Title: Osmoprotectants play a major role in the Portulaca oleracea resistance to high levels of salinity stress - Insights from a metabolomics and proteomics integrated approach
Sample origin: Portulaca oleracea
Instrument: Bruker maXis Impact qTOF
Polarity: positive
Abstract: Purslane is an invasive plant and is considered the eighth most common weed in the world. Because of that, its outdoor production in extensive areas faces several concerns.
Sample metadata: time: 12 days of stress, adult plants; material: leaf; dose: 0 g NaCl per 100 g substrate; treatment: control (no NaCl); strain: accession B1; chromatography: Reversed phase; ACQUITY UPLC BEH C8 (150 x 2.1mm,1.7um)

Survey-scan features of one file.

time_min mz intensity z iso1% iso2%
14.49 556.4 1.6e3 - - -
14.49 88.5 1.2e3 - - -
14.49 100.0 1.6e3 - - -
14.50 443.2 2.3e3 - - -
14.50 235.9 1.5e3 - - -
14.50 465.2 1.5e3 - - -
14.51 479.2 1.7e3 - - -
14.51 146.0 1.4e3 - - -
14.52 215.9 1.6e3 - - -
14.52 327.1 2.6e3 - - -
14.52 134.0 1.8e3 - - -
14.54 149.0 1.7e3 - - -
14.54 117.5 1.7e3 - - -
14.55 134.0 1.3e3 - - -
14.56 97.5 2.0e3 - - -
14.56 79.0 1.7e3 - - -
14.56 286.9 1.2e3 - - -
14.57 183.0 1.7e3 - - -
14.57 110.5 1.2e3 - - -
14.58 139.0 1.6e3 - - -
14.61 109.0 1.9e3 - - -
14.61 122.0 1.5e3 - - -
14.62 144.0 3.0e3 - - -
14.62 100.0 1.7e3 - - -
14.62 339.3 1.2e3 - - -
14.63 279.9 1.8e3 - - -
14.63 146.0 1.8e3 - - -
14.64 279.2 1.4e3 - - -
14.64 139.0 1.4e3 - - -
14.65 162.0 2.8e3 - - -
14.65 296.3 2.7e3 - - -
14.65 117.0 2.5e3 - - -
14.65 124.1 1.9e3 - - -
14.66 112.0 1.7e3 - - -
14.67 309.1 1.3e3 - - -
14.67 479.2 1.3e3 - - -
14.67 284.3 2.9e3 - - -
14.69 226.2 1.2e3 - - -
14.69 110.5 1.2e3 - - -
14.69 146.0 1.5e3 - - -
14.70 245.9 2.6e3 - - -
14.71 284.3 2.8e3 - - -
14.71 122.0 1.7e3 - - -
14.73 235.2 2.0e3 - - -
14.73 97.5 1.9e3 - - -
14.73 279.9 1.4e3 - - -
14.74 262.9 1.1e3 - - -
14.74 99.0 1.7e3 - - -
14.75 286.9 1.3e3 - - -
14.77 457.3 1.7e3 - - -
14.77 316.3 2.7e3 - - -
14.78 109.0 1.5e3 - - -
14.78 139.0 1.4e3 - - -
14.79 215.9 1.4e3 - - -
14.82 101.1 1.9e3 - - -
14.83 395.2 2.3e3 - - -
14.83 312.4 1.9e3 - - -
14.83 121.1 1.5e3 - - -
14.84 281.2 1.6e3 - - -
14.84 185.0 1.2e3 - - -
14.85 323.1 1.9e3 - - -
14.85 146.0 1.6e3 - - -
14.85 109.0 1.4e3 - - -
14.88 134.0 1.8e3 - - -
14.89 477.8 1.3e3 - - -
14.89 97.5 1.2e3 - - -
14.89 195.1 1.2e3 - - -
14.89 313.2 2.3e3 - - -
14.89 183.0 2.0e3 - - -
14.89 291.3 1.8e3 - - -
14.90 262.9 1.2e3 - - -
14.90 357.3 2.4e3 - - -
14.91 365.1 2.5e3 - - -
14.92 100.1 1.3e3 - - -
14.96 183.0 1.7e3 - - -
14.97 201.0 2.5e3 - - -
14.98 226.2 1.3e3 - - -
14.98 522.1 2.0e3 - - -
14.98 312.4 1.4e3 - - -
15.00 220.0 2.7e3 - - -
15.00 378.2 1.9e3 - - -
15.00 99.0 1.3e3 - - -
15.01 141.2 1.8e3 - - -
15.01 281.2 1.5e3 - - -
15.02 85.1 1.7e3 - - -
15.02 477.8 1.4e3 - - -
15.02 345.1 1.3e3 - - -
15.04 280.2 1.8e3 - - -
15.04 222.0 1.6e3 - - -
15.05 141.1 2.3e3 - - -
15.05 383.2 1.9e3 - - -
15.07 121.1 1.3e3 - - -
15.08 276.1 2.7e3 - - -
15.08 223.1 3.0e3 - - -
15.08 580.3 2.1e3 - - -
15.08 420.1 1.9e3 - - -
15.08 318.1 1.8e3 - - -
15.08 294.1 1.7e3 - - -
15.09 446.2 2.3e3 - - -
15.09 672.5 1.7e3 - - -
